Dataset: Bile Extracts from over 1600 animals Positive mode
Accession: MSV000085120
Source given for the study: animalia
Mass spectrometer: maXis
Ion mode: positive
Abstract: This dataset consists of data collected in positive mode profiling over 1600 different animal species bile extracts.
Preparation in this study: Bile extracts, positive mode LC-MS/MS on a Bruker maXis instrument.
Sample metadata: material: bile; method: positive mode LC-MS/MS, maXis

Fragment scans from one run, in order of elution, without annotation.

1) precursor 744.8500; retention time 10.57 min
mz,intensity
135.0021,19
158.9681,8
200.9535,100
216.9251,4
226.9519,25
268.9391,7
270.9794,32
336.9240,29
472.9190,5
741.6664,5

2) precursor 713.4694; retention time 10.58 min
mz,intensity
158.9681,7
200.9532,12
216.9264,8
226.9537,17
268.9430,7
293.2051,6
336.9341,6
643.5388,17
711.4648,6
713.4614,100

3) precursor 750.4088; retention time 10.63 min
mz,intensity
158.9685,7
226.9523,14
270.9734,5
693.3442,4
709.3796,100
710.3821,52
711.3808,51
712.3758,15
713.3758,5
750.4052,5

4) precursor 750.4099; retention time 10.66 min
mz,intensity
158.9685,10
200.9540,6
226.9067,5
226.9490,13
270.9778,11
709.3818,100
710.3873,48
711.3803,40
712.3862,15
713.4681,5

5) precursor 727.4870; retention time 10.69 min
mz,intensity
158.9612,5
200.9479,8
226.9291,11
226.9536,37
270.9767,6
685.4345,25
686.4388,11
725.3994,5
725.4547,13
727.4822,100

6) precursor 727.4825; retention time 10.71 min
mz,intensity
158.9622,8
200.9603,10
216.9311,6
226.9008,5
226.9555,15
685.3254,6
685.4303,25
686.4377,8
725.4778,13
727.4883,100

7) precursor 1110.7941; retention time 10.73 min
mz,intensity
158.9665,11
226.9513,100
294.9382,12
362.9275,53
430.9108,77
472.8901,12
498.8947,27
566.8972,29
634.8769,17
702.8485,14

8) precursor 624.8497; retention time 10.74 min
mz,intensity
158.9651,28
200.9524,16
216.9230,25
218.9182,8
226.9532,41
227.9602,9
478.0095,9
540.0105,27
622.0333,100
623.0325,18

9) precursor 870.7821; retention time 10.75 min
mz,intensity
158.9666,28
200.9520,23
226.9024,11
226.9541,100
294.9380,12
319.2341,12
336.9285,19
362.9259,21
392.8948,10
430.9185,26

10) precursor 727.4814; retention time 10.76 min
mz,intensity
158.9657,4
216.8977,2
226.9482,8
685.4446,7
686.3896,2
686.4461,3
725.3768,2
725.4220,2
725.4661,5
727.4810,100

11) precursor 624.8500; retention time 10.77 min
mz,intensity
158.9649,28
200.9543,15
216.9253,39
218.9215,14
226.9509,31
393.9678,12
539.9973,22
558.0068,11
622.0325,100
623.0328,38

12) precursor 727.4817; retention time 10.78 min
mz,intensity
200.9529,1
216.9201,2
226.9531,3
286.9836,1
674.3625,1
685.4364,5
686.4445,2
725.4117,2
725.4811,4
727.4805,100

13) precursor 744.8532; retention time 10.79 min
mz,intensity
135.0035,22
135.1176,5
158.9470,7
158.9672,11
200.9513,100
216.9298,9
226.9514,32
270.9715,28
336.9241,24
404.9058,11

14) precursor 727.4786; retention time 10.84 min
mz,intensity
158.9616,1
200.9520,1
226.9533,2
270.9749,1
685.4180,2
685.4447,2
686.4104,1
686.4519,1
725.4597,2
727.4785,100

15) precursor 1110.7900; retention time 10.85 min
mz,intensity
158.9694,18
226.9508,100
294.9356,17
362.9113,40
430.9098,69
498.8994,38
566.8893,22
634.8632,13
702.8698,21
770.8564,12

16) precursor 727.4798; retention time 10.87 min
mz,intensity
158.9641,1
226.9458,1
270.9702,1
685.4406,2
686.4447,1
725.4589,1
727.4788,100

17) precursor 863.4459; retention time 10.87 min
mz,intensity
135.0032,12
158.9554,10
200.9535,12
226.9516,63
270.9813,9
362.9348,10
727.3644,12
727.4814,100
728.4879,60
729.4905,18

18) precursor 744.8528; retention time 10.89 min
mz,intensity
135.0052,17
158.9658,14
200.9529,100
202.9992,6
226.9532,45
270.9461,6
270.9771,48
336.9226,36
404.8988,6
742.4951,16

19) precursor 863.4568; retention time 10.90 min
mz,intensity
158.9636,10
200.9543,12
216.9335,11
226.9534,32
227.9517,8
727.4874,100
728.3622,7
728.3915,7
728.4915,40
729.4868,12

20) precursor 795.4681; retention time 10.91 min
mz,intensity
135.0065,7
158.9664,15
200.9527,17
216.9247,14
218.9242,10
226.9515,55
352.9017,6
727.4930,100
728.4666,40
729.4786,6

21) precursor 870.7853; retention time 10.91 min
mz,intensity
158.9625,11
200.9560,10
226.9548,100
270.9767,9
294.9326,12
319.2284,12
336.9299,8
362.9238,25
430.9083,16
498.8836,8

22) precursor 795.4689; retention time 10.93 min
mz,intensity
158.9655,17
216.9281,8
226.9536,50
270.9609,9
336.8643,8
404.9229,7
727.3798,7
727.4807,100
728.4796,35
729.5051,8

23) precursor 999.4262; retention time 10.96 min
mz,intensity
135.0071,9
158.9663,30
200.9576,8
226.9530,100
294.9360,15
299.1823,10
362.9239,16
430.9126,10
727.4992,13
728.4903,6

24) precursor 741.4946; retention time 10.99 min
mz,intensity
158.9330,6
158.9651,9
200.9537,60
226.9534,27
265.9610,10
336.9258,14
362.9146,6
400.9985,7
404.9117,7
741.4941,100

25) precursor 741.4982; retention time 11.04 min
mz,intensity
158.9635,8
200.9525,19
226.9516,19
243.9474,3
265.9671,4
270.9868,3
336.9184,4
404.9060,4
739.4641,6
741.4979,100

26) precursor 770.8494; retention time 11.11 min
mz,intensity
158.9635,14
226.9520,100
227.9536,2
294.9411,5
362.9235,17
363.9209,2
430.9159,8
727.4908,9
728.4888,9

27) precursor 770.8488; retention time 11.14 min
mz,intensity
158.9671,10
226.9513,100
227.9565,4
270.9734,2
294.9393,5
362.9209,14
430.9138,8
727.4815,5
728.4808,3

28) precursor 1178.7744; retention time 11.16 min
mz,intensity
158.9663,12
226.9523,55
270.9823,12
362.9263,38
430.9094,100
498.8979,51
566.8871,29
634.8792,18
702.8681,20
770.8409,16

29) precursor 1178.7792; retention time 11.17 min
mz,intensity
158.9630,23
226.9533,87
362.9281,63
430.9135,100
498.8977,74
566.8622,27
566.8995,46
634.8733,33
702.8679,24
770.8636,19

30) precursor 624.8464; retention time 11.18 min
mz,intensity
134.9988,10
200.9538,13
216.9229,14
218.9114,8
226.9458,14
477.9879,14
539.9979,21
621.9139,9
622.0314,100
623.0231,23
